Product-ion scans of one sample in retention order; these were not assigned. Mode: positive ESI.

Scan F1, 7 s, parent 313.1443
pic 59.0608 / 2; pic 65.0396 / 3;
pic 91.0547 / 71; pic 121.0342 / 2;
pic 149.0219 / 100; pic 181.0806 / 3;
pic 205.0838 / 40; pic 239.0656 / 7;
pic 257.2484 / 3; pic 295.2004 / 5;
pic 296.1531 / 4; pic 296.1844 / 2;
pic 296.2242 / 2; pic 313.1479 / 68

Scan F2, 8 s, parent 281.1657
pic 121.0285 / 4; pic 122.0304 / 3;
pic 123.0332 / 3; pic 149.0215 / 50;
pic 150.0254 / 77; pic 151.0276 / 100;
pic 198.0873 / 3; pic 205.0833 / 6;
pic 206.0874 / 9; pic 207.0892 / 21;
pic 281.1651 / 23

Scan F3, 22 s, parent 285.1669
pic 104.9908 / 12; pic 116.9889 / 3;
pic 120.9634 / 17; pic 134.9996 / 13;
pic 142.0837 / 6; pic 153.0383 / 3;
pic 155.0284 / 18; pic 165.0105 / 8;
pic 167.0033 / 2; pic 173.0403 / 2;
pic 184.0910 / 2; pic 186.9938 / 3;
pic 201.1189 / 2; pic 202.9654 / 42;
pic 203.0623 / 3; pic 225.0309 / 25;
pic 225.1177 / 2; pic 229.1009 / 11;
pic 249.1481 / 2; pic 267.1905 / 2;
pic 268.1219 / 2; pic 285.1629 / 100

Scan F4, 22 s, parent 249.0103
pic 104.9912 / 13; pic 167.0070 / 100;
pic 249.0122 / 36

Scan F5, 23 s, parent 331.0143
pic 104.9922 / 29; pic 166.9494 / 3;
pic 167.0069 / 100; pic 186.9944 / 28;
pic 249.0106 / 61; pic 331.0143 / 90

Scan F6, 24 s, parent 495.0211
pic 104.9923 / 15; pic 166.9527 / 3;
pic 167.0068 / 34; pic 186.9945 / 40;
pic 249.0108 / 33; pic 268.9984 / 52;
pic 314.9826 / 2; pic 330.9588 / 3;
pic 331.0135 / 100; pic 413.0180 / 9;
pic 413.2700 / 2; pic 495.0204 / 90

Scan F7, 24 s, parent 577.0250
pic 104.9917 / 5; pic 150.9765 / 1;
pic 167.0065 / 13; pic 186.9939 / 24;
pic 249.0101 / 15; pic 268.9978 / 43;
pic 314.9833 / 3; pic 321.1285 / 2;
pic 330.9602 / 2; pic 331.0153 / 58;
pic 351.0037 / 4; pic 413.0208 / 11;
pic 413.2657 / 2; pic 433.0045 / 8;
pic 478.9911 / 1; pic 495.0210 / 49;
pic 577.0254 / 100

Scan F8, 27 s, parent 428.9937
pic 104.9921 / 7; pic 120.9655 / 11;
pic 167.0043 / 7; pic 173.0749 / 6;
pic 182.9817 / 20; pic 186.9924 / 6;
pic 202.9708 / 16; pic 203.0672 / 8;
pic 249.0113 / 5; pic 264.9825 / 24;
pic 269.0031 / 6; pic 284.9739 / 22;
pic 287.0979 / 8; pic 325.1168 / 7;
pic 327.1540 / 8; pic 331.0136 / 10;
pic 346.9900 / 100; pic 347.0929 / 4;
pic 369.0755 / 37; pic 369.1021 / 15;
pic 400.1771 / 5; pic 428.9916 / 66

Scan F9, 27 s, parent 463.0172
pic 104.9907 / 4; pic 135.0012 / 54;
pic 186.9953 / 4; pic 217.0047 / 5;
pic 217.0793 / 6; pic 237.0731 / 6;
pic 299.0074 / 100; pic 299.1075 / 5;
pic 299.1234 / 15; pic 299.1552 / 8;
pic 301.1384 / 6; pic 319.0903 / 14;
pic 319.1171 / 12; pic 380.9279 / 5;
pic 381.0777 / 12; pic 381.1064 / 7;
pic 381.1672 / 61; pic 402.9939 / 6;
pic 403.0703 / 5; pic 403.1590 / 5;
pic 445.1368 / 4; pic 463.0179 / 54

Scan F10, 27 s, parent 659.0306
pic 186.9953 / 29; pic 268.9999 / 70;
pic 299.0052 / 18; pic 351.1236 / 15;
pic 375.0872 / 40; pic 381.1669 / 28;
pic 409.1616 / 61; pic 409.1768 / 28;
pic 425.1319 / 20; pic 432.9892 / 38;
pic 433.0067 / 49; pic 433.1073 / 24;
pic 433.1499 / 41; pic 495.1359 / 16;
pic 517.0663 / 45; pic 539.0929 / 62;
pic 577.0123 / 24; pic 599.0380 / 22;
pic 599.1070 / 100; pic 599.1395 / 20;
pic 599.1991 / 17; pic 599.2561 / 22

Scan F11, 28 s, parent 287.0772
pic 121.0644 / 4; pic 122.0675 / 3;
pic 122.9646 / 2; pic 157.0618 / 3;
pic 174.1047 / 2; pic 188.1515 / 5;
pic 201.0792 / 5; pic 201.0912 / 8;
pic 203.1369 / 6; pic 204.9593 / 2;
pic 205.0796 / 3; pic 216.1427 / 4;
pic 216.1551 / 3; pic 227.0261 / 2;
pic 234.1565 / 18; pic 241.0990 / 2;
pic 242.9657 / 6; pic 245.1527 / 4;
pic 252.1689 / 5; pic 270.1810 / 3;
pic 270.2693 / 2; pic 287.0784 / 100

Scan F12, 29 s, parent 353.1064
pic 87.9769 / 2; pic 104.9917 / 12;
pic 152.9627 / 2; pic 184.1065 / 3;
pic 271.1014 / 46; pic 293.0837 / 68;
pic 311.0936 / 3; pic 353.1066 / 100

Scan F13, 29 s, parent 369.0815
pic 105.0686 / 2; pic 120.9662 / 2;
pic 142.9398 / 2; pic 186.9897 / 2;
pic 211.0695 / 1; pic 239.0442 / 1;
pic 249.1133 / 2; pic 271.1042 / 1;
pic 287.0776 / 3; pic 287.0938 / 6;
pic 287.1251 / 28; pic 287.1573 / 5;
pic 301.1393 / 28; pic 306.9104 / 1;
pic 307.1277 / 4; pic 309.0635 / 4;
pic 309.1248 / 6; pic 309.1971 / 2;
pic 311.1432 / 1; pic 351.0999 / 2;
pic 351.1611 / 3; pic 369.0777 / 100

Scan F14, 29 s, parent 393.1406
pic 149.0192 / 3; pic 166.9503 / 10;
pic 167.0061 / 100; pic 271.1014 / 3;
pic 393.1384 / 34

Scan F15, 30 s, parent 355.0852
pic 128.9525 / 100; pic 293.0812 / 9;
pic 355.0860 / 12

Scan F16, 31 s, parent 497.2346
pic 271.1035 / 100; pic 437.1922 / 37;
pic 439.2010 / 5; pic 461.1790 / 3;
pic 497.2379 / 26

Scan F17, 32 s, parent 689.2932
pic 303.1230 / 2; pic 409.1634 / 100;
pic 425.1356 / 14; pic 437.1935 / 19;
pic 453.1684 / 3; pic 689.2966 / 26

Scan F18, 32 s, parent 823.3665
pic 409.1622 / 58; pic 437.1936 / 100;
pic 823.3683 / 23

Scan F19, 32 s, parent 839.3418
pic 425.1354 / 55; pic 453.1663 / 100;
pic 839.3427 / 12

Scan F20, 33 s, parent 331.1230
pic 104.9926 / 96; pic 271.1020 / 100;
pic 278.2160 / 4; pic 296.2292 / 14;
pic 314.2408 / 3; pic 331.1235 / 80

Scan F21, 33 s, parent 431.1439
pic 105.0668 / 2; pic 119.0831 / 3;
pic 129.0538 / 3; pic 131.0078 / 4;
pic 133.0642 / 49; pic 151.0758 / 2;
pic 205.0462 / 4; pic 273.1411 / 2;
pic 279.1220 / 10; pic 297.1340 / 48;
pic 311.1021 / 4; pic 369.0824 / 3;
pic 369.0941 / 3; pic 371.0461 / 4;
pic 371.1376 / 3; pic 387.1065 / 2;
pic 395.3005 / 3; pic 413.3093 / 4;
pic 414.1949 / 5; pic 414.3441 / 3;
pic 415.2169 / 7; pic 431.1454 / 100

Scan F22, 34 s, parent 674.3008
pic 259.2004 / 12; pic 260.2084 / 12;
pic 288.2879 / 8; pic 327.2013 / 5;
pic 409.1600 / 15; pic 409.1833 / 4;
pic 410.1614 / 27; pic 415.2131 / 22;
pic 415.2374 / 7; pic 426.1469 / 13;
pic 432.2359 / 16; pic 437.1934 / 100;
pic 438.1966 / 27; pic 454.1605 / 4;
pic 459.2698 / 5; pic 459.2903 / 7;
pic 612.1756 / 5; pic 614.1828 / 12;
pic 614.2150 / 5; pic 614.2421 / 4;
pic 657.4865 / 6; pic 674.2915 / 22

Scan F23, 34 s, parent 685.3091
pic 437.1942 / 100; pic 438.1971 / 3;
pic 439.2015 / 2; pic 459.1757 / 13;
pic 685.3086 / 52

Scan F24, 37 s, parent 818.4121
pic 119.0850 / 10; pic 135.0797 / 3;
pic 267.1228 / 2; pic 281.1377 / 7;
pic 387.1809 / 30; pic 404.2069 / 19;
pic 415.2122 / 100; pic 432.2390 / 54;
pic 818.4127 / 28

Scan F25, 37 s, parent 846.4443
pic 119.0850 / 13; pic 135.0800 / 7;
pic 281.1382 / 16; pic 295.1182 / 6;
pic 397.2018 / 7; pic 413.8956 / 3;
pic 415.2112 / 100; pic 432.2378 / 59;
pic 846.4427 / 17

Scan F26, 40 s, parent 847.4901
pic 119.0850 / 16; pic 120.0884 / 7;
pic 135.0799 / 7; pic 136.0834 / 2;
pic 281.1383 / 16; pic 282.1419 / 8;
pic 295.1180 / 5; pic 296.1211 / 2;
pic 397.2015 / 4; pic 398.2054 / 4;
pic 415.2109 / 100; pic 416.2156 / 95;
pic 432.2375 / 56; pic 433.2421 / 56

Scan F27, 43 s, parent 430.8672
pic 105.0693 / 5; pic 107.0867 / 4;
pic 111.0405 / 5; pic 119.0851 / 21;
pic 120.0885 / 7; pic 133.0643 / 100;
pic 134.0671 / 8; pic 135.0814 / 5;
pic 145.0555 / 5; pic 151.0749 / 9;
pic 263.1227 / 8; pic 264.1309 / 4;
pic 279.1212 / 32; pic 280.1237 / 15;
pic 297.1335 / 67; pic 377.2802 / 5;
pic 395.2982 / 13; pic 396.1874 / 18;
pic 413.1995 / 16; pic 413.2979 / 4;
pic 414.2006 / 30; pic 415.2131 / 17

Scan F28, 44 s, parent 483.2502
pic 69.0456 / 23; pic 97.0746 / 1;
pic 119.0842 / 13; pic 135.0786 / 3;
pic 281.1391 / 2; pic 283.1790 / 1;
pic 295.1204 / 1; pic 331.1301 / 1;
pic 332.1310 / 1; pic 332.1492 / 1;
pic 377.0938 / 1; pic 378.0870 / 1;
pic 388.1942 / 3; pic 397.2078 / 2;
pic 409.1210 / 1; pic 412.3252 / 1;
pic 415.2119 / 25; pic 434.1656 / 3;
pic 448.3554 / 1; pic 464.7058 / 1;
pic 466.1854 / 17; pic 483.2498 / 100

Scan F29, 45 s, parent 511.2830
pic 97.0757 / 64; pic 125.1066 / 1;
pic 143.1578 / 1; pic 325.2162 / 2;
pic 331.1323 / 2; pic 332.1306 / 3;
pic 377.0919 / 2; pic 388.1991 / 2;
pic 396.1033 / 4; pic 434.1712 / 3;
pic 437.1896 / 2; pic 451.1432 / 2;
pic 451.1740 / 3; pic 452.1667 / 15;
pic 453.1718 / 3; pic 470.1574 / 2;
pic 494.2152 / 18; pic 494.2488 / 3;
pic 511.2795 / 100

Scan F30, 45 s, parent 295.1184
pic 69.0714 / 4; pic 79.0541 / 3;
pic 91.0539 / 4; pic 97.0257 / 4;
pic 105.0717 / 11; pic 107.0870 / 7;
pic 133.0643 / 100; pic 135.1165 / 5;
pic 151.0764 / 7; pic 159.1171 / 4;
pic 161.0975 / 5; pic 162.0992 / 6;
pic 179.1415 / 7; pic 189.1256 / 4;
pic 201.0527 / 6; pic 222.1194 / 6;
pic 235.1720 / 5; pic 249.2196 / 9;
pic 259.1967 / 7; pic 277.1059 / 7;
pic 277.2188 / 65; pic 295.1205 / 62

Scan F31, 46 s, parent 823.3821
pic 409.1737 / 14; pic 437.1934 / 100;
pic 823.3804 / 43

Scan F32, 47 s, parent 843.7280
pic 281.1282 / 18; pic 412.2230 / 14;
pic 413.1989 / 29; pic 415.2135 / 100;
pic 428.2455 / 14; pic 429.2177 / 39;
pic 429.2445 / 26; pic 429.2794 / 32;
pic 430.2079 / 25; pic 430.2347 / 12;
pic 432.2298 / 12; pic 432.2496 / 18;
pic 437.1996 / 96; pic 438.1962 / 30;
pic 439.2092 / 24; pic 453.1594 / 25;
pic 455.1585 / 15; pic 456.1755 / 45;
pic 457.2793 / 24; pic 474.2669 / 35;
pic 474.2896 / 13; pic 475.2783 / 15

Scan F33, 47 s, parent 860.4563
pic 119.0855 / 7; pic 133.1009 / 4;
pic 281.1385 / 4; pic 295.1550 / 3;
pic 415.2110 / 32; pic 429.2281 / 100;
pic 432.2395 / 14; pic 445.2430 / 4;
pic 446.2545 / 70; pic 473.2694 / 4;
pic 474.2725 / 5

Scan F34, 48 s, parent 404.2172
pic 175.0150 / 16; pic 231.0780 / 3;
pic 275.0685 / 6; pic 331.1306 / 65;
pic 387.1930 / 100; pic 404.2189 / 11

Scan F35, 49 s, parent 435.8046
pic 107.0865 / 3; pic 119.0839 / 26;
pic 120.0894 / 24; pic 121.0923 / 8;
pic 133.0612 / 4; pic 134.0642 / 2;
pic 135.0784 / 9; pic 136.0829 / 9;
pic 137.0836 / 4; pic 197.0813 / 3;
pic 275.1746 / 5; pic 282.1334 / 3;
pic 283.1377 / 7; pic 284.1455 / 5;
pic 401.2354 / 3; pic 401.3115 / 2;
pic 417.2073 / 5; pic 418.2171 / 100;
pic 419.2247 / 33; pic 419.2605 / 5;
pic 419.3167 / 4

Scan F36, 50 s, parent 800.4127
pic 119.0854 / 8; pic 135.0804 / 2;
pic 281.1378 / 6; pic 313.1192 / 8;
pic 369.1811 / 52; pic 386.2090 / 32;
pic 397.1988 / 2; pic 415.2119 / 100;
pic 432.2396 / 32; pic 800.4127 / 35

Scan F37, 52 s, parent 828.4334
pic 119.0847 / 9; pic 263.1270 / 11;
pic 397.2009 / 83; pic 414.2276 / 100;
pic 415.2126 / 25; pic 432.2373 / 14;
pic 437.1928 / 4; pic 438.1974 / 3;
pic 828.4330 / 40

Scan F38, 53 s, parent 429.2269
pic 59.0617 / 18; pic 83.0474 / 6;
pic 105.0766 / 4; pic 107.0862 / 5;
pic 119.0845 / 99; pic 129.0525 / 9;
pic 133.1008 / 100; pic 135.0819 / 16;
pic 147.0857 / 5; pic 149.0977 / 9;
pic 175.0191 / 6; pic 227.0448 / 5;
pic 257.0558 / 9; pic 281.1401 / 5;
pic 295.1535 / 5; pic 309.1353 / 6;
pic 313.1188 / 74; pic 347.2109 / 4;
pic 369.1580 / 4; pic 369.1841 / 62;
pic 411.2156 / 9; pic 411.2825 / 5

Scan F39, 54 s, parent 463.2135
pic 59.0620 / 12; pic 119.0846 / 2;
pic 120.0913 / 3; pic 135.0777 / 1;
pic 136.0896 / 2; pic 342.0113 / 3;
pic 403.2125 / 1; pic 417.2101 / 2;
pic 418.2200 / 6; pic 421.1690 / 1;
pic 422.1789 / 12; pic 422.2073 / 4;
pic 422.2269 / 1; pic 428.3012 / 3;
pic 430.0857 / 2; pic 445.2614 / 1;
pic 446.1046 / 1; pic 446.1374 / 2;
pic 446.2050 / 2; pic 446.2245 / 2;
pic 446.2939 / 1; pic 463.2127 / 100

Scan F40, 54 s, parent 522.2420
pic 105.0691 / 2; pic 119.0490 / 2;
pic 260.9930 / 4; pic 265.1089 / 3;
pic 337.0244 / 7; pic 385.1660 / 5;
pic 393.0858 / 36; pic 437.1975 / 3;
pic 449.1494 / 100; pic 460.1772 / 3;
pic 466.1775 / 2; pic 505.2170 / 21;
pic 522.2391 / 28

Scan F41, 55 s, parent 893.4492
pic 437.1970 / 12; pic 479.2404 / 100;
pic 893.4443 / 41

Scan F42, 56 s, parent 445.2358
pic 59.0620 / 16; pic 119.0856 / 5;
pic 120.0891 / 3; pic 133.0625 / 1;
pic 135.0770 / 1; pic 136.0858 / 1;
pic 185.1223 / 1; pic 251.1248 / 1;
pic 301.1368 / 1; pic 344.1351 / 1;
pic 344.1783 / 1; pic 364.3274 / 1;
pic 367.1960 / 1; pic 383.1929 / 1;
pic 392.3171 / 2; pic 400.2014 / 2;
pic 410.3342 / 2; pic 428.1308 / 2;
pic 428.2126 / 16; pic 428.2643 / 1;
pic 428.2971 / 1; pic 445.2382 / 100

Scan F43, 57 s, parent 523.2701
pic 105.0709 / 3; pic 119.0466 / 2;
pic 260.9919 / 4; pic 301.1394 / 2;
pic 337.0257 / 6; pic 338.0262 / 3;
pic 385.1652 / 2; pic 386.1675 / 3;
pic 393.0852 / 16; pic 394.0894 / 26;
pic 437.1867 / 2; pic 438.1981 / 3;
pic 449.1485 / 24; pic 450.1529 / 100;
pic 506.2197 / 25

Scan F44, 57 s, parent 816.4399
pic 119.0855 / 8; pic 133.0638 / 7;
pic 251.1268 / 43; pic 281.1357 / 7;
pic 385.1989 / 33; pic 402.2282 / 26;
pic 415.2094 / 100; pic 419.1824 / 3;
pic 420.1873 / 4; pic 432.2383 / 40;
pic 816.4327 / 44

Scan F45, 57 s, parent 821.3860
pic 407.1828 / 89; pic 437.1939 / 100;
pic 453.1686 / 3; pic 821.3878 / 56

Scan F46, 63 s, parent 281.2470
pic 57.0713 / 3; pic 81.0689 / 3;
pic 107.0857 / 3; pic 109.0984 / 3;
pic 121.0276 / 4; pic 121.1013 / 3;
pic 122.0327 / 3; pic 123.0358 / 4;
pic 133.0623 / 5; pic 133.1021 / 3;
pic 135.0799 / 4; pic 149.0231 / 48;
pic 150.0257 / 83; pic 151.0276 / 100;
pic 163.1449 / 3; pic 189.1619 / 2;
pic 205.0818 / 3; pic 206.0874 / 6;
pic 207.0902 / 19; pic 245.2290 / 5;
pic 263.2372 / 10; pic 281.2471 / 25

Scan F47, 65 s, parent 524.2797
pic 105.0697 / 1; pic 184.0684 / 2;
pic 219.1727 / 3; pic 306.1133 / 1;
pic 331.1291 / 9; pic 341.2638 / 1;
pic 352.2650 / 2; pic 377.0853 / 1;
pic 383.2561 / 26; pic 387.1915 / 5;
pic 390.2079 / 1; pic 395.1004 / 9;
pic 433.1619 / 2; pic 438.2103 / 1;
pic 451.1649 / 40; pic 465.2528 / 6;
pic 465.2708 / 3; pic 489.3601 / 2;
pic 506.2666 / 4; pic 507.2358 / 7;
pic 507.2680 / 1; pic 524.2759 / 100

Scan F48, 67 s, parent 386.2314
pic 85.0289 / 3; pic 88.1129 / 4;
pic 119.0845 / 13; pic 131.0867 / 3;
pic 133.0629 / 6; pic 134.0661 / 2;
pic 145.0990 / 6; pic 149.0958 / 3;
pic 157.0986 / 5; pic 159.0800 / 14;
pic 159.1164 / 5; pic 173.0949 / 6;
pic 173.1333 / 14; pic 183.1167 / 5;
pic 187.1089 / 4; pic 201.1246 / 14;
pic 215.1416 / 32; pic 219.1372 / 26;
pic 313.1198 / 100; pic 327.2620 / 3;
pic 351.2050 / 5; pic 369.1913 / 46

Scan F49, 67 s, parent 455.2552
pic 59.0616 / 34; pic 263.1291 / 1;
pic 395.0995 / 1; pic 395.1303 / 1;
pic 414.2687 / 2; pic 455.2545 / 100

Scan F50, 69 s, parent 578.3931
pic 184.0727 / 35; pic 502.3293 / 4;
pic 520.3397 / 100; pic 566.3201 / 3;
pic 578.3956 / 19

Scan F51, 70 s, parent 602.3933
pic 184.0729 / 29; pic 526.3315 / 4;
pic 544.3411 / 100; pic 602.3960 / 19

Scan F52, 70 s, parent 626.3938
pic 184.0729 / 15; pic 550.3313 / 6;
pic 568.3413 / 100; pic 626.3961 / 15

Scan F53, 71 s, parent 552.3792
pic 104.1061 / 2; pic 184.0718 / 12;
pic 476.3143 / 7; pic 494.3240 / 100;
pic 552.3761 / 16

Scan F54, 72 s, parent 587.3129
pic 104.1064 / 5; pic 133.0834 / 1;
pic 184.0822 / 2; pic 240.0959 / 3;
pic 367.1921 / 7; pic 385.2701 / 2;
pic 415.2481 / 5; pic 416.2667 / 2;
pic 503.1836 / 5; pic 540.3229 / 1;
pic 542.3201 / 1; pic 547.2328 / 2;
pic 550.2742 / 6; pic 550.3149 / 2;
pic 550.3336 / 4; pic 557.7745 / 3;
pic 568.3204 / 2; pic 568.3362 / 1;
pic 569.3605 / 1; pic 570.3174 / 1;
pic 570.4174 / 1; pic 587.3110 / 100

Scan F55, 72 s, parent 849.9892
pic 483.2491 / 5; pic 507.2444 / 15;
pic 531.2363 / 10; pic 531.2576 / 14;
pic 532.2432 / 2; pic 542.2908 / 2;
pic 542.3172 / 22; pic 566.3186 / 86;
pic 567.3301 / 6; pic 568.3367 / 12;
pic 590.3226 / 100; pic 591.3298 / 13;
pic 643.1803 / 3; pic 849.9864 / 80

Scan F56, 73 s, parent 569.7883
pic 86.0966 / 4; pic 104.1074 / 11;
pic 105.1108 / 3; pic 124.9995 / 6;
pic 184.0732 / 100; pic 185.0764 / 24;
pic 186.0780 / 2; pic 551.3326 / 31;
pic 552.3360 / 4; pic 567.5298 / 3

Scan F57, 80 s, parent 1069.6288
pic 526.3293 / 2; pic 544.3400 / 100;
pic 568.3403 / 27; pic 1069.6323 / 78

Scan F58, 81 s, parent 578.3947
pic 104.1069 / 2; pic 184.0726 / 12;
pic 502.3283 / 7; pic 520.3395 / 100;
pic 578.3932 / 15

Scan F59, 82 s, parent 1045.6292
pic 502.3287 / 2; pic 520.3396 / 100;
pic 544.3398 / 60; pic 568.3379 / 3;
pic 1045.6299 / 80

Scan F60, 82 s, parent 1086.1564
pic 104.1068 / 2; pic 483.2483 / 11;
pic 484.2508 / 3; pic 507.2478 / 11;
pic 508.2516 / 4; pic 520.3373 / 3;
pic 521.3377 / 2; pic 542.3195 / 52;
pic 543.3257 / 20; pic 544.3403 / 10;
pic 545.3379 / 2; pic 566.3213 / 56;
pic 567.3229 / 21; pic 568.3300 / 2;
pic 590.3200 / 2; pic 623.4327 / 1;
pic 1061.6522 / 15; pic 1062.6614 / 13;
pic 1063.6647 / 4; pic 1063.7146 / 1;
pic 1082.6779 / 2; pic 1086.1440 / 100

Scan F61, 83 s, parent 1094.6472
pic 542.3174 / 1; pic 551.3418 / 1;
pic 566.3201 / 2; pic 567.3245 / 2;
pic 568.3402 / 15; pic 569.3428 / 18;
pic 822.9972 / 1; pic 1085.6685 / 1;
pic 1086.6848 / 1; pic 1087.6891 / 1;
pic 1094.6526 / 100

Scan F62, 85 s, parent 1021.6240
pic 496.3401 / 10; pic 502.3290 / 3;
pic 520.3409 / 100; pic 544.3402 / 13;
pic 1021.6306 / 67

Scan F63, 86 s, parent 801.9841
pic 104.1065 / 2; pic 459.2470 / 3;
pic 483.2469 / 18; pic 507.2556 / 3;
pic 518.3215 / 11; pic 520.3416 / 13;
pic 542.3203 / 100; pic 543.3236 / 5;
pic 544.3409 / 9; pic 566.3228 / 16;
pic 801.9794 / 48

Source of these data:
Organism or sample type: Mus musculus
Strain: C57BL/6
Time: 24 weeks of age
Material: plasma
Treatment: high-fat diet, diet reversed to control
Data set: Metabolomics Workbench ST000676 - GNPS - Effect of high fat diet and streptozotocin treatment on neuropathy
